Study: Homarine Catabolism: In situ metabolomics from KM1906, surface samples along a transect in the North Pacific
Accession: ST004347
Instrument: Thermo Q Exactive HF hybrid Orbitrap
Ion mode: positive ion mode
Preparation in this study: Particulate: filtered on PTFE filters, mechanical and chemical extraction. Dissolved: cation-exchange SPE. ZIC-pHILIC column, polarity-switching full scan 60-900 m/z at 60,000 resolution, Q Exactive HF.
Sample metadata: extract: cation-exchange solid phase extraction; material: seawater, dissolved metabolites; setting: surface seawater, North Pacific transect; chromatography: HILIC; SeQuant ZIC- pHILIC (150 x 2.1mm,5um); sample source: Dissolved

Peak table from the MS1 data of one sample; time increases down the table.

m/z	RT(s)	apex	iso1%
93.058	479	1.9e4	-
234.134	480	1.9e4	-
189.123	480	1.9e4	-
153.077	480	1.7e4	-
200.071	481	5.0e4	-
82.053	481	3.8e4	-
142.080	481	3.1e4	-
158.081	481	3.1e4	-
186.196	481	2.1e4	-
284.295	481	2.0e4	-
188.128	481	2.0e4	-
158.137	482	2.2e4	-
105.034	482	2.1e4	-
286.117	482	2.0e4	-
342.107	482	1.9e4	-
143.107	482	1.7e4	-
136.022	483	8.1e4	-
148.039	483	2.7e4	-
127.075	483	2.0e4	-
318.028	483	1.9e4	-
186.185	483	1.7e4	-
191.053	484	1.1e5	-
198.185	484	2.2e4	-
313.176	484	2.2e4	-
95.069	484	1.9e4	-
183.149	484	1.6e4	-
164.971	484	1.6e4	-
131.045	485	4.5e4	-
185.067	487	9.1e4	-
182.048	487	6.0e4	-
207.049	487	2.7e4	-
227.266	487	2.1e4	-
153.027	487	2.0e4	-
142.869	487	1.8e4	-
170.129	487	1.7e4	-
207.040	487	4.8e4	-
167.922	487	3.7e4	-
149.971	487	3.4e4	-
159.076	487	2.9e4	-
147.973	487	2.5e4	-
114.066	487	2.0e4	-
168.065	488	7.2e4	-
211.108	488	3.0e4	-
157.061	488	1.8e4	-
318.939	489	2.2e4	-
134.081	490	4.9e4	-
176.103	490	2.7e4	-
228.123	490	2.0e4	-
196.080	490	1.9e4	-
111.081	490	1.8e4	-
289.248	490	1.6e4	-
140.082	490	1.6e4	-
175.108	491	5.0e4	-
335.986	491	5.0e4	-
439.891	491	2.0e4	-
181.122	492	2.9e4	-
122.060	492	2.4e4	-
117.102	492	2.3e4	-
144.081	492	2.2e4	-
122.071	492	2.1e4	-
261.143	492	2.1e4	-
135.067	492	1.8e4	-
112.051	493	1.1e5	-
212.074	493	1.0e5	-
127.073	493	9.2e4	-
97.040	493	7.8e4	-
96.056	493	6.8e4	-
85.051	493	6.1e4	-
123.055	493	5.5e4	-
120.056	493	5.3e4	-
337.983	493	5.2e4	-
69.045	493	4.5e4	-
107.061	493	4.3e4	-
260.151	493	3.8e4	-
73.040	493	3.6e4	-
148.112	493	2.5e4	-
149.035	493	2.3e4	-
121.040	493	2.1e4	-
283.071	493	2.1e4	-
87.064	493	1.8e4	-
183.102	493	1.6e4	-
206.045	494	3.1e4	-
165.924	494	3.1e4	-
109.076	494	2.7e4	-
243.055	494	2.0e4	-
116.053	494	1.8e4	-
178.986	495	3.2e4	-
113.071	495	2.6e4	-
71.050	495	1.8e4	-
230.085	495	1.7e4	-
175.054	495	1.6e4	-
135.055	495	1.6e4	-
127.087	496	2.6e4	-
125.107	497	5.1e4	-
156.138	497	4.6e4	-
239.128	497	2.6e4	-
106.065	497	2.0e4	-
266.075	497	2.0e4	-
146.980	498	9.2e4	-
222.112	498	7.0e4	-
